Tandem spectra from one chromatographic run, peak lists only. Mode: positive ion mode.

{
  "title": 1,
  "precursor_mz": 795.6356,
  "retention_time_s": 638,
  "mz_array": [101.098, 233.185, 247.826, 309.290, 313.201, 409.272, 438.286, 496.335, 505.333, 554.374, 583.388, 621.409, 679.463, 747.494, 748.506, 792.040, 792.646, 793.208, 793.495, 793.610, 793.665, 795.627],
  "intensity_array": [8, 5, 6, 8, 7, 6, 11, 6, 8, 8, 12, 6, 17, 9, 9, 13, 7, 12, 62, 6, 6, 100]
}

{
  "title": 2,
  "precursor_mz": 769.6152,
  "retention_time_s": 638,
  "mz_array": [81.026, 101.070, 273.216, 283.262, 284.266, 365.135, 369.247, 419.260, 451.820, 703.520, 704.527, 706.496, 706.825, 753.537, 765.572, 765.660, 766.472, 766.636, 767.554, 767.600, 767.863, 769.621],
  "intensity_array": [2, 2, 2, 5, 3, 2, 2, 2, 2, 12, 6, 2, 2, 2, 2, 2, 2, 2, 3, 5, 2, 100]
}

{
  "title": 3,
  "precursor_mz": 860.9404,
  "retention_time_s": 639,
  "mz_array": [164.922, 175.135, 186.127, 305.869, 344.898, 363.919, 496.338, 505.338, 525.351, 525.857, 612.412, 621.387, 737.510, 802.881, 803.544, 853.588, 857.676, 857.972, 858.680, 859.106, 859.286, 860.931],
  "intensity_array": [4, 8, 5, 4, 4, 4, 11, 4, 6, 5, 7, 4, 4, 5, 4, 11, 16, 4, 11, 4, 16, 100]
}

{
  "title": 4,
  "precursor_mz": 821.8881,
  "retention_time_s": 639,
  "mz_array": [87.044, 99.079, 145.095, 229.141, 510.325, 583.909, 703.533, 704.528, 752.555, 772.529, 773.522, 802.875, 803.202, 803.559, 803.923, 807.600, 818.563, 818.613, 819.908, 820.177, 820.232, 821.895],
  "intensity_array": [15, 10, 8, 8, 8, 8, 18, 32, 7, 15, 10, 11, 7, 11, 10, 8, 11, 8, 35, 9, 33, 100]
}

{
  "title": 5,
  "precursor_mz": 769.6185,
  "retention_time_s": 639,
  "mz_array": [101.069, 119.086, 223.069, 283.257, 284.270, 285.263, 371.244, 513.363, 524.355, 699.471, 703.526, 704.527, 706.119, 706.431, 706.825, 750.848, 765.627, 765.654, 766.637, 767.520, 767.666, 769.617],
  "intensity_array": [4, 2, 2, 4, 3, 2, 2, 2, 2, 2, 5, 5, 2, 2, 2, 2, 2, 2, 3, 3, 2, 100]
}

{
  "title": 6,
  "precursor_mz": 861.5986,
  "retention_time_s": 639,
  "mz_array": [117.093, 467.309, 496.328, 525.354, 554.373, 554.880, 563.382, 583.392, 641.453, 699.470, 795.539, 796.541, 803.556, 803.901, 853.596, 857.595, 857.665, 858.672, 859.278, 859.620, 859.942, 861.599],
  "intensity_array": [5, 5, 6, 9, 6, 5, 4, 7, 4, 4, 7, 4, 7, 4, 8, 6, 10, 8, 18, 16, 19, 100]
}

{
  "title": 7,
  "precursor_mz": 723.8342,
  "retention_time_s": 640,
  "mz_array": [81.030, 215.146, 283.263, 284.267, 466.296, 505.336, 551.343, 679.466, 685.438, 686.441, 706.157, 706.493, 706.810, 720.489, 720.647, 721.503, 721.620, 721.828, 721.864, 723.835],
  "intensity_array": [10, 19, 31, 11, 9, 8, 10, 9, 100, 23, 12, 28, 13, 8, 13, 15, 11, 10, 8, 13]
}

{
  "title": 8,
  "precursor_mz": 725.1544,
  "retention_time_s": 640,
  "mz_array": [81.033, 87.045, 175.130, 185.104, 200.121, 302.201, 494.316, 679.462, 685.436, 686.438, 687.447, 694.383, 706.149, 706.489, 706.824, 707.146, 722.490, 722.520, 722.589, 723.179, 723.499, 725.154],
  "intensity_array": [9, 14, 7, 4, 5, 4, 5, 4, 47, 22, 9, 5, 24, 39, 18, 9, 4, 5, 4, 14, 12, 100]
}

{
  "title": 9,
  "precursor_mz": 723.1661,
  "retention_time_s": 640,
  "mz_array": [87.044, 99.082, 157.125, 175.137, 214.136, 229.147, 233.172, 272.183, 283.262, 337.109, 409.763, 561.367, 685.438, 686.434, 706.155, 706.491, 719.527, 719.999, 720.500, 720.625, 721.514, 721.646],
  "intensity_array": [33, 12, 13, 12, 13, 14, 21, 13, 68, 20, 12, 20, 100, 24, 46, 25, 12, 25, 29, 25, 21, 17]
}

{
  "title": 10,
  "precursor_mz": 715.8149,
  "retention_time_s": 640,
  "mz_array": [81.032, 101.097, 117.089, 118.101, 229.139, 233.176, 283.261, 313.199, 337.108, 403.249, 417.246, 438.295, 497.342, 525.356, 679.456, 712.145, 712.478, 712.540, 712.989, 713.482, 714.159, 715.820],
  "intensity_array": [17, 11, 9, 9, 10, 16, 19, 9, 18, 16, 9, 18, 9, 15, 9, 16, 20, 12, 9, 17, 11, 100]
}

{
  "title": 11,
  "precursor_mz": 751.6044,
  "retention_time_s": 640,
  "mz_array": [87.045, 157.122, 215.121, 417.264, 505.329, 533.951, 703.522, 706.490, 706.810, 708.086, 725.480, 725.829, 746.552, 747.581, 748.172, 748.505, 748.583, 748.855, 749.506, 749.596, 749.837, 751.612],
  "intensity_array": [7, 6, 5, 4, 4, 4, 9, 5, 12, 5, 9, 5, 4, 7, 7, 22, 6, 6, 40, 11, 15, 100]
}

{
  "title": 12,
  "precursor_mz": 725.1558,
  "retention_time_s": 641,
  "mz_array": [87.045, 175.133, 233.174, 287.187, 295.854, 445.278, 685.435, 686.444, 704.958, 706.148, 706.492, 706.821, 721.491, 721.584, 721.841, 722.476, 722.516, 723.160, 723.241, 723.500, 723.595, 725.156],
  "intensity_array": [18, 5, 3, 6, 3, 3, 36, 11, 4, 31, 37, 17, 5, 3, 3, 3, 5, 21, 3, 19, 4, 100]
}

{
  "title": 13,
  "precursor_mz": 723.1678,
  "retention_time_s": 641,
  "mz_array": [81.030, 87.043, 117.092, 157.108, 175.136, 200.120, 203.132, 283.263, 284.267, 306.200, 438.290, 451.281, 679.459, 685.437, 686.426, 706.150, 706.478, 719.483, 720.156, 720.610, 721.493, 721.571],
  "intensity_array": [20, 36, 21, 13, 13, 13, 17, 35, 19, 14, 22, 15, 15, 100, 28, 28, 12, 19, 13, 20, 44, 17]
}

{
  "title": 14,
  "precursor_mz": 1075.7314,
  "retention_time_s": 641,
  "mz_array": [87.042, 100.058, 677.440, 735.499, 846.242, 873.616, 998.674, 1046.705, 1047.701, 1047.756, 1048.227, 1048.706, 1048.739, 1052.713, 1053.212, 1053.745, 1071.763, 1073.246, 1073.457, 1073.639, 1073.743, 1075.728],
  "intensity_array": [10, 4, 4, 6, 4, 4, 4, 5, 8, 6, 15, 6, 9, 4, 11, 7, 7, 23, 4, 6, 16, 100]
}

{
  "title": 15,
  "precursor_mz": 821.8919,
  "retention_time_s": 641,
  "mz_array": [87.041, 233.172, 345.730, 685.438, 745.174, 762.512, 763.918, 786.533, 802.542, 802.889, 803.001, 803.227, 803.571, 818.240, 818.592, 818.889, 819.506, 819.588, 819.904, 820.059, 820.234, 821.887],
  "intensity_array": [9, 8, 7, 6, 8, 7, 7, 7, 7, 11, 8, 13, 12, 10, 19, 7, 8, 10, 40, 8, 34, 100]
}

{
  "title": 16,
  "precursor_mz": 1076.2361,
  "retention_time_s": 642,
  "mz_array": [87.044, 156.098, 221.151, 229.146, 258.165, 261.154, 392.947, 649.437, 789.977, 1047.726, 1048.230, 1048.736, 1052.709, 1053.212, 1053.747, 1054.692, 1073.255, 1073.476, 1073.752, 1074.084, 1074.244, 1076.234],
  "intensity_array": [7, 4, 4, 4, 4, 6, 4, 3, 4, 8, 14, 14, 5, 6, 6, 4, 18, 4, 18, 4, 19, 100]
}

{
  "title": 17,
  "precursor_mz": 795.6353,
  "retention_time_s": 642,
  "mz_array": [81.030, 115.074, 117.090, 177.117, 215.142, 255.161, 309.282, 331.230, 342.917, 438.296, 496.829, 525.342, 583.390, 670.459, 747.482, 748.479, 792.504, 792.541, 793.494, 793.583, 793.892, 795.634],
  "intensity_array": [5, 3, 3, 4, 3, 6, 9, 4, 3, 4, 4, 5, 5, 4, 5, 3, 3, 4, 36, 5, 4, 100]
}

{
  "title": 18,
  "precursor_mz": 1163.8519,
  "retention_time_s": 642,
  "mz_array": [84.903, 357.276, 397.270, 655.190, 747.558, 771.549, 772.556, 773.560, 789.579, 791.553, 882.970, 899.563, 944.947, 995.670, 1047.731, 1076.247, 1076.721, 1087.284, 1102.773, 1142.870, 1159.890, 1163.851],
  "intensity_array": [3, 7, 7, 3, 3, 17, 6, 5, 6, 4, 3, 2, 2, 4, 3, 5, 4, 2, 3, 3, 4, 100]
}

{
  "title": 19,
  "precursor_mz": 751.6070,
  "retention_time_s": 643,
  "mz_array": [287.145, 309.278, 310.284, 337.105, 545.370, 703.487, 706.145, 706.493, 706.816, 725.145, 725.495, 725.826, 726.156, 726.506, 748.166, 748.506, 748.635, 748.836, 749.509, 749.571, 749.836, 751.610],
  "intensity_array": [3, 3, 4, 4, 3, 3, 5, 6, 3, 6, 9, 6, 5, 5, 3, 10, 5, 5, 16, 5, 15, 100]
}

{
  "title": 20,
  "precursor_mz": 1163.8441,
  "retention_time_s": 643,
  "mz_array": [247.170, 357.275, 358.284, 359.287, 397.232, 397.274, 416.286, 707.147, 771.555, 789.537, 790.565, 988.702, 1006.638, 1048.171, 1076.228, 1076.731, 1077.235, 1077.749, 1095.707, 1160.818, 1160.880, 1163.847],
  "intensity_array": [3, 7, 3, 3, 3, 25, 7, 6, 20, 3, 4, 3, 3, 3, 7, 3, 5, 3, 3, 4, 7, 100]
}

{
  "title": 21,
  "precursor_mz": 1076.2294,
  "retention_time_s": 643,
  "mz_array": [87.045, 200.121, 203.127, 243.168, 261.172, 345.232, 387.243, 417.236, 799.041, 939.622, 988.685, 1047.737, 1048.219, 1048.745, 1052.720, 1053.233, 1054.212, 1073.247, 1073.752, 1074.258, 1074.653, 1076.229],
  "intensity_array": [8, 4, 5, 4, 2, 3, 2, 4, 2, 3, 3, 5, 7, 3, 5, 4, 5, 13, 18, 11, 3, 100]
}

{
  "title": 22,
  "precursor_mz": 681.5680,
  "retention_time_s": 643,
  "mz_array": [337.105, 338.110, 365.136, 366.140, 678.409, 681.564],
  "intensity_array": [58, 14, 100, 24, 9, 28]
}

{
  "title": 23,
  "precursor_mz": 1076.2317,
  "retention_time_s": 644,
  "mz_array": [81.033, 87.044, 203.122, 255.153, 417.240, 679.459, 860.970, 1047.214, 1047.710, 1048.227, 1048.709, 1048.749, 1053.221, 1053.715, 1054.213, 1067.732, 1073.132, 1073.244, 1073.750, 1074.049, 1074.257, 1076.231],
  "intensity_array": [3, 4, 4, 3, 2, 2, 2, 3, 5, 4, 3, 3, 4, 4, 4, 2, 3, 23, 26, 2, 21, 100]
}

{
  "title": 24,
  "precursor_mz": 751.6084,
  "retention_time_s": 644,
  "mz_array": [87.046, 157.100, 310.282, 706.143, 706.808, 725.166, 725.492, 725.542, 725.834, 726.161, 726.833, 747.479, 748.115, 748.175, 748.501, 748.623, 749.021, 749.508, 749.627, 749.847, 749.939, 751.607],
  "intensity_array": [8, 6, 4, 6, 6, 5, 16, 5, 9, 8, 5, 4, 5, 6, 16, 6, 4, 29, 12, 25, 4, 100]
}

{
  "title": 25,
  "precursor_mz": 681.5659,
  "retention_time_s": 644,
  "mz_array": [337.105, 338.108, 365.136, 366.139, 678.405, 681.563],
  "intensity_array": [49, 11, 100, 25, 6, 41]
}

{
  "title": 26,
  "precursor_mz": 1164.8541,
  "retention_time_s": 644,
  "mz_array": [147.117, 148.960, 190.975, 337.109, 397.272, 398.278, 416.269, 417.148, 546.846, 611.368, 698.953, 761.553, 771.556, 772.580, 773.559, 789.570, 821.891, 1048.264, 1062.677, 1076.755, 1077.242, 1164.848],
  "intensity_array": [8, 6, 10, 12, 24, 6, 7, 5, 5, 6, 7, 6, 18, 7, 9, 21, 7, 14, 5, 6, 7, 100]
}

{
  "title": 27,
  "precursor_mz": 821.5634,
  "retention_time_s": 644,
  "mz_array": [87.044, 117.093, 203.129, 258.169, 313.198, 315.204, 553.865, 706.477, 751.574, 786.547, 803.249, 803.556, 806.562, 818.223, 818.568, 818.874, 818.914, 819.212, 819.332, 819.599, 819.891, 821.554],
  "intensity_array": [65, 14, 19, 14, 14, 12, 14, 13, 20, 16, 13, 12, 13, 17, 48, 37, 21, 17, 12, 16, 52, 100]
}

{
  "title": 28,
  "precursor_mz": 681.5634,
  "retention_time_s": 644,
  "mz_array": [337.105, 338.107, 365.136, 366.138, 663.452, 678.403, 681.563],
  "intensity_array": [36, 12, 100, 19, 6, 8, 42]
}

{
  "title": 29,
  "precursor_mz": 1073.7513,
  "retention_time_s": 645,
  "mz_array": [87.045, 117.090, 184.887, 203.130, 417.240, 447.288, 559.863, 563.387, 677.453, 725.471, 737.338, 795.548, 861.260, 911.638, 968.254, 1037.624, 1052.724, 1053.249, 1053.562, 1053.737, 1071.284, 1073.753],
  "intensity_array": [100, 22, 16, 29, 20, 32, 13, 23, 15, 13, 13, 17, 13, 15, 13, 13, 22, 13, 13, 47, 23, 77]
}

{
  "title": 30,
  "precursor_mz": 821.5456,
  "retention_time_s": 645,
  "mz_array": [87.044, 203.133, 258.166, 422.294, 481.803, 575.391, 751.571, 787.060, 802.212, 802.899, 803.216, 807.886, 818.545, 818.680, 818.932, 819.034, 819.255, 819.499, 819.536, 819.598, 819.909, 821.554],
  "intensity_array": [30, 11, 11, 8, 9, 8, 8, 8, 10, 11, 9, 9, 13, 9, 9, 8, 9, 11, 12, 9, 52, 100]
}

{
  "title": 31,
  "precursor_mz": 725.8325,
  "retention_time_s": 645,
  "mz_array": [81.030, 87.044, 99.081, 117.090, 175.135, 186.125, 200.120, 233.174, 363.911, 438.285, 496.326, 525.358, 685.436, 686.448, 706.164, 706.487, 706.820, 723.165, 723.502, 723.841, 724.178, 725.831],
  "intensity_array": [3, 7, 3, 6, 3, 3, 4, 3, 3, 3, 3, 3, 17, 6, 4, 10, 5, 13, 14, 13, 11, 100]
}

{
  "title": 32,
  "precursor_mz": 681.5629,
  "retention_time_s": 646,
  "mz_array": [337.104, 338.108, 365.136, 366.140, 678.422, 679.457, 681.564],
  "intensity_array": [39, 9, 100, 15, 4, 6, 42]
}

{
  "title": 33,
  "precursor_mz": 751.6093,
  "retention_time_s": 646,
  "mz_array": [153.092, 639.427, 702.489, 706.149, 706.493, 706.819, 725.162, 725.492, 725.830, 726.166, 726.491, 747.491, 747.843, 748.173, 748.505, 748.613, 748.841, 749.511, 749.583, 749.842, 750.043, 751.606],
  "intensity_array": [3, 4, 4, 3, 4, 4, 7, 16, 12, 11, 4, 6, 5, 4, 12, 4, 7, 12, 6, 12, 4, 100]
}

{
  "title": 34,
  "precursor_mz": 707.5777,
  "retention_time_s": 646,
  "mz_array": [117.092, 186.121, 247.828, 305.877, 365.136, 366.142, 389.256, 409.264, 447.299, 467.305, 563.390, 699.493, 704.499, 704.828, 704.975, 705.179, 705.474, 705.517, 705.733, 705.804, 706.040, 707.583],
  "intensity_array": [9, 8, 8, 7, 100, 18, 8, 11, 10, 9, 8, 7, 8, 15, 8, 8, 11, 8, 10, 15, 10, 60]
}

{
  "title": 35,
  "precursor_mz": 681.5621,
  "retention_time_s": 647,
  "mz_array": [337.105, 338.109, 365.136, 366.140, 679.458, 681.567],
  "intensity_array": [72, 11, 100, 24, 6, 39]
}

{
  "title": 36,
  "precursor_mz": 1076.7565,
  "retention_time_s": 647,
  "mz_array": [81.030, 87.043, 117.094, 175.131, 186.123, 203.124, 309.234, 563.382, 709.459, 945.233, 969.656, 1047.695, 1047.736, 1048.242, 1053.243, 1053.747, 1073.234, 1073.749, 1074.247, 1074.353, 1074.776, 1076.744],
  "intensity_array": [3, 7, 2, 3, 3, 2, 3, 3, 3, 3, 2, 3, 4, 4, 4, 3, 8, 9, 15, 2, 12, 100]
}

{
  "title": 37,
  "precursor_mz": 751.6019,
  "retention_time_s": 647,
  "mz_array": [119.095, 161.135, 310.287, 367.276, 601.139, 725.151, 725.436, 725.494, 725.829, 725.888, 726.166, 726.450, 727.167, 747.478, 747.582, 748.513, 748.605, 748.866, 749.359, 749.458, 749.847, 751.605],
  "intensity_array": [3, 2, 4, 2, 2, 3, 3, 14, 14, 3, 7, 2, 4, 3, 3, 6, 4, 2, 2, 5, 6, 100]
}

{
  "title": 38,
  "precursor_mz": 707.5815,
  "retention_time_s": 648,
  "mz_array": [101.096, 117.090, 365.135, 366.137, 367.143, 447.291, 505.336, 679.459, 704.494, 704.979, 705.132, 705.178, 705.461, 705.803, 707.580],
  "intensity_array": [4, 4, 100, 12, 6, 5, 4, 4, 8, 5, 4, 4, 12, 7, 51]
}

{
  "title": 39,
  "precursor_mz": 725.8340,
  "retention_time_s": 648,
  "mz_array": [87.044, 117.090, 175.129, 186.125, 215.143, 247.836, 305.874, 306.207, 429.283, 447.294, 496.333, 525.352, 554.374, 679.459, 685.438, 686.449, 718.504, 723.170, 723.496, 723.845, 724.175, 725.832],
  "intensity_array": [5, 5, 3, 2, 2, 2, 2, 2, 2, 3, 2, 2, 2, 2, 6, 3, 2, 5, 6, 11, 10, 100]
}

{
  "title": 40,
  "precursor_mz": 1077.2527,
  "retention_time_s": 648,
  "mz_array": [87.044, 99.082, 388.234, 737.490, 854.594, 911.619, 1027.707, 1048.732, 1052.722, 1053.225, 1073.249, 1073.759, 1074.264, 1074.767, 1075.281, 1075.727, 1077.247],
  "intensity_array": [4, 3, 3, 4, 3, 3, 4, 3, 3, 4, 4, 6, 14, 5, 7, 61, 100]
}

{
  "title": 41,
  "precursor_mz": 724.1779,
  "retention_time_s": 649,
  "mz_array": [87.044, 117.090, 175.130, 186.124, 267.177, 283.264, 305.869, 306.208, 325.220, 331.225, 438.293, 447.291, 505.335, 525.343, 554.384, 563.376, 621.413, 641.431, 685.436, 721.487, 721.517, 724.182],
  "intensity_array": [55, 69, 36, 26, 35, 23, 22, 30, 32, 21, 25, 27, 21, 26, 21, 23, 34, 23, 90, 29, 25, 100]
}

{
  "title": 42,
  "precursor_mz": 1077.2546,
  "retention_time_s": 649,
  "mz_array": [87.045, 99.079, 117.089, 233.179, 447.290, 563.380, 621.422, 795.542, 796.547, 911.607, 940.758, 1047.695, 1054.243, 1073.249, 1073.759, 1074.068, 1074.260, 1074.343, 1074.771, 1075.268, 1075.738, 1077.249],
  "intensity_array": [3, 2, 4, 2, 2, 4, 2, 3, 3, 3, 2, 3, 2, 4, 7, 2, 15, 2, 13, 11, 32, 100]
}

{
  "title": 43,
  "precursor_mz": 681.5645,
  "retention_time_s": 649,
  "mz_array": [337.105, 338.104, 365.135, 366.139, 367.139, 678.411, 681.563],
  "intensity_array": [50, 13, 100, 26, 7, 7, 61]
}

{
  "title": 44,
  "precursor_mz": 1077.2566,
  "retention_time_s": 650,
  "mz_array": [87.046, 115.073, 117.092, 157.129, 175.133, 506.331, 679.465, 737.482, 795.553, 853.584, 854.583, 1052.734, 1053.204, 1055.714, 1067.750, 1073.244, 1073.744, 1074.266, 1074.778, 1075.279, 1075.730, 1077.254],
  "intensity_array": [4, 1, 2, 2, 2, 2, 2, 2, 3, 2, 2, 2, 2, 2, 2, 3, 7, 10, 12, 9, 29, 100]
}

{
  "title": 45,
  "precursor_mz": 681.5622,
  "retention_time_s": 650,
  "mz_array": [337.105, 338.109, 365.134, 366.140, 678.407, 678.459, 681.563],
  "intensity_array": [41, 13, 100, 25, 6, 4, 64]
}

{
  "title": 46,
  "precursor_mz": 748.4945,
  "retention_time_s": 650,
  "mz_array": [206.139, 309.281, 325.210, 676.587, 677.583, 680.470, 701.477, 724.826, 725.153, 725.495, 725.832, 726.166, 726.501, 726.841, 744.837, 745.176, 745.517, 745.846, 746.171, 746.519, 746.577, 746.663],
  "intensity_array": [9, 33, 12, 16, 13, 9, 9, 9, 11, 86, 100, 53, 37, 16, 27, 23, 20, 18, 9, 11, 10, 12]
}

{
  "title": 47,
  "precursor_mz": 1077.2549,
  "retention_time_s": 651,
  "mz_array": [87.045, 99.082, 117.093, 313.193, 447.294, 505.339, 563.374, 679.456, 795.536, 853.585, 854.583, 1048.238, 1053.221, 1073.226, 1073.750, 1074.265, 1074.775, 1075.269, 1075.415, 1075.575, 1075.727, 1077.253],
  "intensity_array": [3, 2, 2, 2, 2, 2, 2, 4, 2, 3, 3, 2, 1, 2, 4, 10, 16, 6, 1, 2, 15, 100]
}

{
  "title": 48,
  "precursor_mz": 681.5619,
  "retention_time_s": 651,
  "mz_array": [337.105, 338.109, 365.135, 366.139, 367.140, 678.407, 681.564],
  "intensity_array": [40, 9, 100, 29, 6, 5, 78]
}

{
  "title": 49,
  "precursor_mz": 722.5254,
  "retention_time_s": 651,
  "mz_array": [87.044, 99.080, 117.090, 175.132, 186.124, 233.171, 247.831, 267.177, 305.871, 325.220, 380.247, 383.264, 409.266, 438.283, 447.290, 467.311, 496.333, 505.332, 525.350, 679.464, 680.467, 685.435],
  "intensity_array": [56, 56, 67, 56, 51, 47, 100, 39, 70, 59, 44, 38, 43, 56, 48, 70, 72, 58, 64, 51, 40, 82]
}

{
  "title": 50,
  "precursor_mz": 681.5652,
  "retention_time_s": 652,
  "mz_array": [337.104, 338.109, 365.135, 366.140, 678.407, 681.564],
  "intensity_array": [49, 7, 100, 29, 7, 76]
}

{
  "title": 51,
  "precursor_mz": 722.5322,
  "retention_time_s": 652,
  "mz_array": [99.080, 117.091, 175.134, 215.141, 233.175, 267.178, 305.872, 325.218, 389.250, 409.267, 409.767, 438.287, 447.292, 467.306, 505.330, 525.353, 525.848, 554.367, 563.376, 621.415, 679.465, 685.435],
  "intensity_array": [100, 56, 82, 68, 63, 92, 89, 88, 68, 58, 80, 60, 66, 79, 64, 54, 67, 53, 65, 79, 83, 100]
}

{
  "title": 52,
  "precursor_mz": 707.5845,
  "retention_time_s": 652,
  "mz_array": [81.031, 117.089, 166.125, 215.148, 216.145, 273.193, 365.135, 366.139, 525.361, 704.462, 704.811, 704.972, 705.468, 705.507, 705.806, 706.079, 707.580],
  "intensity_array": [5, 5, 5, 5, 4, 5, 100, 35, 4, 11, 4, 6, 9, 7, 8, 4, 95]
}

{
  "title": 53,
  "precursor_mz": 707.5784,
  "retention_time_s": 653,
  "mz_array": [87.045, 365.135, 366.138, 367.140, 639.540, 704.442, 704.484, 704.974, 705.466, 705.805, 707.579],
  "intensity_array": [4, 99, 15, 6, 4, 5, 5, 4, 16, 14, 100]
}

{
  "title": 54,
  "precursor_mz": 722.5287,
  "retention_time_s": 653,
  "mz_array": [99.080, 117.091, 175.132, 233.174, 244.167, 267.176, 305.871, 325.220, 363.913, 389.253, 409.270, 438.288, 447.297, 467.310, 496.327, 505.334, 525.357, 554.370, 563.377, 621.421, 679.460, 719.493],
  "intensity_array": [44, 100, 39, 52, 59, 40, 43, 38, 42, 95, 59, 80, 87, 53, 45, 73, 77, 62, 67, 51, 96, 41]
}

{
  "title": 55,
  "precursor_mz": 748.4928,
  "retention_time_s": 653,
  "mz_array": [87.045, 99.084, 117.091, 309.277, 337.106, 365.131, 676.593, 677.598, 725.501, 725.666, 725.830, 726.162, 726.510, 744.492, 744.831, 745.181, 745.408, 745.512, 745.594, 746.624, 746.655, 748.493],
  "intensity_array": [8, 7, 7, 18, 10, 7, 9, 7, 100, 7, 98, 46, 28, 19, 48, 33, 7, 21, 14, 14, 12, 14]
}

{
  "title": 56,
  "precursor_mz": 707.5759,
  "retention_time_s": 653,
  "mz_array": [101.094, 108.086, 117.090, 233.180, 337.109, 365.136, 366.136, 467.308, 686.797, 704.471, 704.829, 705.480, 705.542, 705.745, 705.801, 707.578],
  "intensity_array": [4, 5, 5, 4, 6, 80, 17, 3, 3, 9, 4, 12, 7, 6, 22, 100]
}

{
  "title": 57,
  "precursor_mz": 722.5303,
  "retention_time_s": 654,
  "mz_array": [81.033, 87.043, 99.080, 101.097, 117.092, 175.133, 186.125, 215.147, 247.831, 305.870, 325.218, 389.256, 409.265, 447.294, 467.312, 496.328, 505.333, 525.348, 563.378, 621.422, 679.460, 685.435],
  "intensity_array": [32, 41, 42, 34, 100, 53, 37, 41, 47, 56, 61, 38, 54, 56, 57, 44, 32, 45, 46, 55, 54, 34]
}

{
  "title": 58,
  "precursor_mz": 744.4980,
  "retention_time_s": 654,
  "mz_array": [87.044, 175.136, 238.161, 309.281, 310.282, 430.272, 580.324, 677.430, 725.494, 725.674, 725.833, 726.165, 726.499, 740.847, 741.174, 741.439, 741.502, 742.497, 742.569, 742.839, 742.992, 744.508],
  "intensity_array": [17, 7, 6, 30, 14, 7, 12, 9, 90, 7, 92, 74, 27, 17, 7, 6, 15, 36, 9, 30, 10, 100]
}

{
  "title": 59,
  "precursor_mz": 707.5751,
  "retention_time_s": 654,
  "mz_array": [81.031, 87.048, 226.948, 273.189, 337.108, 365.087, 365.137, 366.138, 367.146, 563.380, 681.478, 704.475, 704.979, 705.471, 705.797, 705.987, 707.582],
  "intensity_array": [5, 4, 4, 5, 5, 4, 96, 27, 5, 5, 5, 9, 6, 16, 9, 4, 100]
}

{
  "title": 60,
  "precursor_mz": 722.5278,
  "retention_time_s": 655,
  "mz_array": [81.033, 117.091, 175.132, 186.123, 247.833, 267.176, 306.204, 331.208, 380.250, 389.250, 409.269, 438.288, 447.296, 467.311, 496.328, 496.826, 505.335, 525.351, 563.378, 621.421, 679.459, 685.441],
  "intensity_array": [59, 88, 69, 41, 50, 57, 48, 45, 44, 79, 80, 55, 79, 60, 71, 43, 60, 61, 57, 73, 100, 62]
}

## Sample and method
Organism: Homo sapiens
Acquired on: maXis
This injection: material: feces
Project: Danone fermentation study
Tags: fecal, fermentation, fermented foods
